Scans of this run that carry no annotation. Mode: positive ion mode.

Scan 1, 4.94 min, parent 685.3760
87.042/23 | 89.057/68 | 133.082/100 | 177.107/39 | 393.196/20 | 437.218/27 | 481.246/30 | 525.269/35 | 569.295/43 | 613.321/26 | 657.342/19 | 682.597/16 | 683.349/20 | 683.850/32

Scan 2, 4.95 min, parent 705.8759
87.042/19 | 89.058/78 | 133.082/100 | 177.107/33 | 349.172/22 | 393.197/26 | 437.222/33 | 481.245/41 | 525.272/43 | 569.297/40 | 570.301/13 | 613.322/35 | 657.344/21 | 704.362/18

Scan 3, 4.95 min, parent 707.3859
89.057/73 | 133.081/100 | 177.107/44 | 393.197/26 | 437.221/36 | 481.247/50 | 525.271/45 | 569.296/42 | 613.321/44 | 704.358/23 | 704.610/23 | 705.362/28 | 705.617/26 | 705.868/37

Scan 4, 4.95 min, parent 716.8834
87.042/20 | 89.058/70 | 133.082/100 | 177.107/38 | 305.147/19 | 349.173/17 | 393.196/23 | 437.221/30 | 481.245/41 | 525.271/44 | 569.295/34 | 613.321/35 | 657.346/22 | 715.360/21

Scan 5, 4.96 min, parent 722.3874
87.042/12 | 89.057/64 | 133.082/100 | 177.107/33 | 305.147/17 | 349.171/17 | 393.197/33 | 437.221/33 | 481.248/46 | 525.270/38 | 569.296/41 | 613.320/36 | 657.344/25 | 701.373/18

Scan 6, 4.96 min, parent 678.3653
87.042/18 | 89.058/44 | 133.082/100 | 137.055/16 | 177.105/26 | 349.169/25 | 393.198/35 | 437.221/34 | 481.248/33 | 525.273/45 | 569.294/46 | 613.324/27 | 614.325/16 | 657.347/21

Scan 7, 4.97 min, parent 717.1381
87.043/21 | 89.058/81 | 133.082/100 | 177.107/40 | 349.175/23 | 393.196/25 | 437.221/31 | 481.245/51 | 525.272/40 | 569.295/39 | 613.321/33 | 657.347/24 | 715.357/19 | 715.615/23

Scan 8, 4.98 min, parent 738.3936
87.042/18 | 89.057/60 | 133.082/100 | 177.106/34 | 349.171/16 | 393.199/22 | 437.223/25 | 481.247/38 | 525.271/44 | 569.296/37 | 613.321/33 | 657.344/24 | 736.378/26 | 738.383/37

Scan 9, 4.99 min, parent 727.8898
87.043/16 | 89.057/67 | 133.082/100 | 177.107/39 | 349.169/14 | 393.199/21 | 437.222/32 | 481.248/36 | 525.272/39 | 569.294/33 | 613.322/24 | 657.347/20 | 725.365/14 | 726.374/21

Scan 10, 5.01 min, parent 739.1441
87.042/18 | 89.057/49 | 133.082/100 | 177.106/32 | 393.196/18 | 437.225/28 | 481.248/27 | 525.275/31 | 569.296/29 | 613.323/22 | 736.383/19 | 737.379/39 | 737.631/17 | 739.135/34

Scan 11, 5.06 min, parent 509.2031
180.096/2 | 373.251/2 | 411.126/3 | 411.239/100 | 412.241/23 | 413.248/3 | 429.249/18 | 430.252/5 | 481.237/3 | 489.297/3 | 504.778/2 | 507.301/7

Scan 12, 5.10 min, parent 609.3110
180.097/100 | 181.100/14 | 182.076/9 | 287.133/5 | 303.162/44 | 304.162/8 | 481.251/5 | 484.233/7 | 569.231/22 | 570.224/6 | 587.236/14 | 606.301/11 | 606.800/6 | 607.302/6

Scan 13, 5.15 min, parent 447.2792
88.037/2 | 131.081/5 | 133.057/3 | 133.099/2 | 143.083/2 | 157.097/2 | 159.110/2 | 239.172/2 | 240.172/1 | 285.178/20 | 286.185/4 | 340.179/2 | 400.203/2 | 447.281/100

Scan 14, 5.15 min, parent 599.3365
89.058/2 | 133.083/1 | 143.076/2 | 349.167/1 | 355.250/2 | 437.215/2 | 525.271/1 | 570.297/1 | 597.327/4 | 599.339/100

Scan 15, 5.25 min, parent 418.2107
131.082/34 | 132.084/4 | 133.099/28 | 145.100/6 | 149.090/4 | 157.095/6 | 159.115/7 | 183.113/5 | 193.114/5 | 213.161/7 | 239.174/8 | 285.177/100 | 286.181/23 | 399.308/6

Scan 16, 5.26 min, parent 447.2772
105.067/5 | 145.099/8 | 159.114/8 | 161.127/7 | 189.121/7 | 201.158/6 | 215.172/5 | 241.191/6 | 253.187/6 | 285.177/13 | 413.294/23 | 414.300/6 | 445.264/94 | 447.279/100

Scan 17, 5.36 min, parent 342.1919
107.083/8 | 112.988/11 | 119.082/11 | 121.098/9 | 130.998/100 | 133.097/9 | 145.097/10 | 147.113/7 | 149.008/61 | 159.113/12 | 167.019/12 | 187.142/19 | 189.158/13 | 201.158/12

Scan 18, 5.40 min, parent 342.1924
112.989/11 | 119.083/10 | 130.998/100 | 135.113/9 | 147.113/8 | 149.008/54 | 159.112/8 | 163.145/8 | 167.019/10 | 185.129/9 | 187.143/20 | 189.159/12 | 201.160/9 | 296.177/8

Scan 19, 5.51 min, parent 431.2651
95.084/5 | 411.209/5 | 429.219/8 | 429.252/11 | 431.264/100

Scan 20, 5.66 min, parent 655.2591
631.305/2 | 652.329/3 | 652.818/2 | 653.308/3 | 655.259/100

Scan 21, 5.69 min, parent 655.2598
133.083/5 | 481.243/4 | 525.274/3 | 551.251/3 | 652.324/7 | 652.830/4 | 653.323/18 | 655.258/100

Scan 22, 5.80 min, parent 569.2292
277.084/6 | 435.246/5 | 453.254/20 | 454.261/5 | 455.304/13 | 469.247/10 | 471.267/100 | 472.268/35 | 489.276/50 | 490.275/18 | 551.215/5 | 551.241/5 | 566.356/5 | 569.232/24

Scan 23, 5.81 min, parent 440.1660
317.171/37 | 318.175/8 | 335.180/100 | 336.182/12 | 337.195/4 | 353.190/46 | 354.197/5 | 359.869/4

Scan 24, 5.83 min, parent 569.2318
89.055/6 | 397.303/9 | 453.256/16 | 455.303/11 | 469.251/6 | 471.267/100 | 472.268/32 | 473.268/7 | 487.262/8 | 489.276/47 | 490.276/18 | 566.274/6 | 567.297/5 | 569.232/20

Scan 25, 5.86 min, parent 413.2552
109.099/7 | 119.081/7 | 159.115/7 | 161.129/6 | 213.155/6 | 227.175/6 | 255.205/7 | 334.851/9 | 352.862/7 | 355.254/7 | 368.862/6 | 370.873/13 | 397.299/25 | 413.255/100

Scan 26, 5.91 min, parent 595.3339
122.070/4 | 180.097/100 | 181.100/9 | 303.164/32 | 304.165/6 | 343.162/3 | 553.228/5 | 555.252/14 | 556.247/3 | 556.318/5 | 565.309/5 | 573.264/4 | 592.362/14 | 593.357/6

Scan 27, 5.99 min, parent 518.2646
395.216/15 | 413.225/64 | 414.232/25 | 429.220/18 | 431.236/100 | 432.244/27 | 447.230/36 | 449.246/97 | 450.256/18 | 465.241/41 | 466.244/14 | 467.256/52 | 468.261/21 | 495.249/23

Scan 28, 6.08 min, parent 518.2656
395.216/18 | 413.225/67 | 414.229/23 | 431.235/100 | 432.241/24 | 447.231/8 | 449.246/81 | 450.248/28 | 465.240/12 | 467.256/36 | 468.260/11 | 477.241/9 | 495.249/24 | 496.253/8

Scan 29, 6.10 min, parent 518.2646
395.215/23 | 413.226/65 | 414.230/18 | 429.218/7 | 431.235/100 | 432.237/26 | 449.245/80 | 450.243/22 | 465.240/9 | 467.256/60 | 468.261/12 | 477.241/10 | 495.248/19 | 496.255/7

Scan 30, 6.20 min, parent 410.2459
145.096/46 | 147.111/30 | 149.092/30 | 161.129/29 | 215.176/32 | 309.249/100 | 310.252/40 | 316.844/27 | 319.233/26 | 332.861/25 | 337.245/34 | 352.860/39 | 355.255/92 | 370.868/33

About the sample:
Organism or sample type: Mus musculus
Mass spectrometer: maXis
Preparation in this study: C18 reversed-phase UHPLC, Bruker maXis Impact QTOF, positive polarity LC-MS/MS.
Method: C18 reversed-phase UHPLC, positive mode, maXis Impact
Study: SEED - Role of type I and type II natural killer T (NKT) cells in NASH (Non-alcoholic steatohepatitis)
